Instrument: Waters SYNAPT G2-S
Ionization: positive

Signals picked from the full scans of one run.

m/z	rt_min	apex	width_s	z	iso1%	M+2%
478.834	11.08	3.7e2	104	-	-	-
189.052	11.08	3.7e2	109	-	-	-
337.111	11.08	3.4e2	16	-	-	-
277.104	11.08	3.3e2	59	-	-	-
656.795	11.08	3.0e2	61	-	-	-
427.210	11.08	2.8e2	20	-	-	-
345.189	11.08	2.4e2	28	-	-	-
150.092	11.08	2.3e2	31	-	-	-
178.160	11.13	4.2e2	49	-	-	-
421.147	11.13	3.8e2	44	-	-	-
750.781	11.13	3.5e2	109	-	-	-
465.173	11.13	3.2e2	40	-	-	-
262.179	11.13	3.0e2	176	-	-	-
386.842	11.13	2.8e2	31	-	-	-
472.812	11.13	2.6e2	40	-	-	-
217.081	11.13	2.3e2	68	-	-	-
195.114	11.13	2.0e2	28	-	-	-
211.093	11.13	1.6e2	25	-	-	-
230.248	11.21	1.1e3	241	-	-	-
243.121	11.21	1.0e3	244	-	-	-
498.903	11.21	5.5e2	44	-	-	-
149.108	11.21	4.4e2	237	-	-	-
165.139	11.21	3.9e2	51	-	-	-
786.830	11.21	3.0e2	40	-	-	-
191.030	11.21	2.7e2	44	-	-	-
463.877	11.21	2.7e2	41	-	-	-
361.235	11.21	1.8e2	36	-	-	-
333.094	11.27	5.6e2	120	-	-	-
634.873	11.27	5.2e2	64	-	-	-
770.848	11.27	3.7e2	44	-	-	-
262.114	11.27	3.4e2	92	-	-	-
154.098	11.27	2.8e2	132	-	-	-
792.771	11.27	2.6e2	53	-	-	-
396.873	11.27	2.5e2	31	-	-	-
400.218	11.27	2.3e2	41	-	-	-
192.149	11.27	2.2e2	16	-	-	-
173.108	11.27	2.2e2	84	-	-	-
193.132	11.35	4.8e2	197	-	-	-
135.092	11.35	4.1e2	64	-	-	-
207.112	11.35	3.7e2	77	-	-	-
